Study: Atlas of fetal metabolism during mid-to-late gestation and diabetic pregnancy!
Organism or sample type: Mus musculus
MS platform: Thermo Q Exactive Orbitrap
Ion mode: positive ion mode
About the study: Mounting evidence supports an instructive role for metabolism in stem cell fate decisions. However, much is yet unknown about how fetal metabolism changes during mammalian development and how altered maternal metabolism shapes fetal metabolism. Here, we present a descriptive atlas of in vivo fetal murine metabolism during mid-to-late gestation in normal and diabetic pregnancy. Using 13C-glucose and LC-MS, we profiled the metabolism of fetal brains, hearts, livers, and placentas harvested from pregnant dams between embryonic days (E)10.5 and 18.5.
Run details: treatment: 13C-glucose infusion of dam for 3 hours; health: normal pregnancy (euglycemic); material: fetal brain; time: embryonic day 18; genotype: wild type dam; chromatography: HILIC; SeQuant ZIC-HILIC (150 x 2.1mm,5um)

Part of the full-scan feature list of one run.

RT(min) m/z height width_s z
3.01 219.1332 8.1e4 48 -
3.01 189.1228 6.0e4 64 -
3.01 462.1499 5.5e4 32 -
3.01 168.1014 4.2e4 45 -
3.01 212.1762 3.8e4 58 -
3.01 148.1327 2.8e4 38 -
3.01 273.0446 1.6e4 26 -
3.01 262.1427 1.6e4 84 -
3.01 240.1011 1.5e4 35 -
3.01 211.1688 1.2e4 26 -
3.06 206.0804 6.7e4 38 -
3.06 164.0370 3.9e4 45 -
3.06 224.0908 3.6e4 52 -
3.06 377.1440 3.1e4 45 -
3.06 178.0527 2.6e4 54 -
3.06 229.0812 2.6e4 29 -
3.06 236.1119 1.9e4 109 -
3.06 206.0476 1.7e4 77 -
3.06 180.0439 1.3e4 64 -
3.06 139.1113 1.2e4 51 -
3.06 104.0425 1.1e4 68 -
3.11 312.1290 8.7e4 45 -
3.11 113.0709 1.9e4 38 -
3.11 223.1069 1.8e4 32 -
3.11 164.0913 1.8e4 45 -
3.11 269.1598 1.7e4 48 -
3.11 117.0545 1.4e4 26 -
3.11 424.1840 1.3e4 55 -
3.11 237.1227 9.9e3 32 -
3.17 220.1506 6.5e4 55 -
3.17 305.0843 2.9e4 35 -
3.17 165.0857 1.9e4 45 -
3.17 261.0275 1.8e4 51 -
3.17 254.1010 1.6e4 48 -
3.17 475.1680 1.5e4 29 -
3.17 243.1365 1.5e4 87 -
3.17 216.1589 1.1e4 22 -
3.22 453.1859 1.5e5 42 1
3.22 113.0345 3.5e4 45 -
3.22 462.2121 2.4e4 45 -
3.22 220.0995 2.0e4 42 -
3.22 180.0867 1.4e4 52 -
3.22 232.1909 1.2e4 32 -
3.22 412.2038 1.2e4 16 -
3.22 241.0923 1.1e4 25 -
3.22 353.2055 1.1e4 36 -
3.22 438.3772 9.4e3 32 -
3.28 220.0276 3.6e4 32 -
3.28 218.0844 2.7e4 48 -
3.28 225.0895 1.2e4 22 -
3.28 242.1380 1.0e4 26 -
3.28 300.2006 9.5e3 16 -
3.28 181.1216 9.0e3 19 -
3.33 220.1084 1.1e5 48 -
3.33 220.1059 9.8e4 48 -
3.33 220.1540 8.9e4 45 -
3.33 220.2045 6.1e4 42 -
3.33 324.0902 5.7e4 48 -
3.33 281.2940 5.5e4 55 -
3.33 220.1026 4.3e4 45 -
3.33 264.0808 4.3e4 42 -
3.33 280.1615 1.7e4 119 -
3.33 193.0012 1.6e4 84 -
3.33 277.0939 1.4e4 32 -
3.33 156.9980 1.4e4 13 -
3.33 265.1749 1.1e4 29 -
3.33 185.0996 1.1e4 29 -
3.38 258.0728 1.5e5 45 1
3.38 461.2087 1.2e5 39 -
3.38 246.1134 7.7e4 51 -
3.38 150.1120 5.0e4 52 -
3.38 346.0720 2.0e4 48 -
3.38 219.0883 2.0e4 48 -
3.38 245.1174 1.9e4 42 -
3.38 311.1257 1.9e4 45 -
3.38 269.0998 1.8e4 29 -
3.44 220.0788 8.0e4 42 -
3.44 220.1315 3.4e4 39 -
3.44 239.0632 1.7e4 38 -
3.44 151.0861 1.4e4 119 -
3.44 427.1533 1.3e4 36 -
3.44 212.1190 1.1e4 35 -
3.44 271.2258 1.0e4 36 -
3.49 217.0813 1.0e5 51 -
3.49 220.0316 7.1e4 16 -
3.49 212.0598 6.7e4 64 -
3.49 212.0137 5.6e4 45 -
3.49 98.0232 2.3e4 45 -
3.49 255.1440 1.8e4 45 -
3.49 434.0369 1.7e4 83 -
3.49 251.0767 1.5e4 19 -
3.49 178.0350 1.4e4 97 -
3.49 271.1129 1.4e4 32 -
3.49 480.1928 1.4e4 32 -
3.49 416.0261 1.4e4 87 -
3.49 323.0940 1.3e4 32 -
3.54 184.0962 9.7e4 61 -
3.54 245.0945 6.6e4 52 -
3.54 313.1743 5.4e4 161 -
3.54 90.0553 5.3e4 51 -
3.54 242.1118 5.3e4 35 -
3.54 257.1120 3.8e4 42 -
3.54 390.2217 3.2e4 58 -
3.54 227.1017 1.7e4 103 -
3.54 135.0300 1.5e4 26 -
3.54 480.2293 1.4e4 32 -
3.54 223.1245 1.4e4 45 -
3.54 290.2676 1.4e4 64 -
3.54 227.1995 1.2e4 42 -
3.60 245.1486 1.4e5 64 1
3.60 146.0807 1.3e5 45 -
3.60 139.0498 6.0e4 39 -
3.60 182.0475 5.0e4 39 -
3.60 182.0556 4.2e4 45 -
3.60 342.2008 4.1e4 64 -
3.60 220.0734 3.4e4 45 -
3.60 220.0916 2.6e4 23 -
3.60 135.0752 2.2e4 39 -
3.60 175.1073 2.0e4 71 -
3.60 215.1020 1.9e4 122 -
3.60 231.1232 1.2e4 48 -
3.60 172.0600 1.1e4 29 -
3.65 256.1646 1.1e5 169 -
3.65 114.0546 9.5e4 20 -
3.65 192.0860 8.1e4 39 -
3.65 190.0139 6.9e4 36 -
3.65 479.1902 5.1e4 48 -
3.65 213.0516 4.4e4 36 -
3.65 212.0524 2.8e4 71 -
3.65 126.0660 2.6e4 45 -
3.65 174.0755 2.5e4 113 -
3.65 205.1178 2.4e4 45 -
3.65 195.0960 2.1e4 32 -
3.65 270.1800 1.4e4 32 -
3.65 278.1158 1.4e4 16 -
3.65 232.1171 1.4e4 26 -
3.65 227.9696 1.2e4 19 -
3.65 195.0645 1.1e4 39 -
3.65 235.1685 1.0e4 45 -
3.71 171.0758 1.1e5 45 -
3.71 211.9957 6.2e4 36 -
3.71 401.1007 5.9e4 39 -
3.71 185.0586 5.0e4 29 -
3.71 126.0217 3.9e4 32 -
3.71 246.1440 3.1e4 48 -
3.71 139.0419 2.9e4 39 -
3.71 234.9815 2.7e4 45 -
3.71 226.1064 1.6e4 64 -
3.71 346.1594 1.6e4 45 -
3.71 212.0661 1.6e4 26 -
3.71 122.0599 1.4e4 90 -
3.71 183.0761 1.3e4 23 -
3.71 469.1943 1.3e4 26 -
3.71 360.1185 1.1e4 16 -
3.71 248.1120 9.1e3 36 -
3.76 215.1384 7.2e4 26 -
3.76 200.0912 6.6e4 45 -
3.76 218.1016 6.3e4 45 -
3.76 146.1171 5.8e4 45 -
3.76 276.1795 4.6e4 87 -
3.76 300.2884 2.6e4 32 -
3.76 258.1691 2.2e4 16 -
3.76 148.0874 2.2e4 42 -
3.76 137.0585 1.9e4 23 -
3.76 221.1479 1.7e4 42 -
3.76 401.0019 1.6e4 19 -
3.82 114.0551 1.2e5 32 -
3.82 115.0865 8.2e4 19 -
3.82 333.1755 7.3e4 23 -
3.82 144.0651 7.2e4 61 -
3.82 166.0770 5.2e4 32 -
3.82 186.0754 3.1e4 45 -
3.82 271.0915 1.8e4 29 -
3.82 252.0890 1.7e4 42 -
3.82 182.0299 1.5e4 13 -
3.82 169.0854 1.4e4 61 -
3.82 279.1003 1.2e4 42 -
3.87 325.1526 1.1e5 29 1
3.87 228.2678 6.2e4 42 -
3.87 383.2159 5.8e4 312 1
3.87 227.1241 4.8e4 22 -
3.87 114.0793 4.4e4 26 -
3.87 136.0479 3.6e4 35 -
3.87 302.3041 3.2e4 29 -
3.87 114.0695 2.7e4 26 -
3.87 114.0985 2.5e4 29 -
3.87 279.1304 2.0e4 19 -
3.87 147.0841 1.8e4 36 -
3.87 383.2029 1.6e4 48 -
3.87 229.1985 1.1e4 48 -
3.92 219.1413 1.5e5 42 -
3.92 385.1954 1.1e5 26 1
3.92 210.1332 7.4e4 39 -
3.92 220.1441 6.0e4 45 -
3.92 423.0825 4.9e4 39 -
3.92 152.0372 3.1e4 39 -
3.92 128.0704 2.8e4 128 -
3.92 421.1358 2.5e4 32 -
3.92 365.2054 2.5e4 125 -
3.92 152.0562 2.0e4 32 -
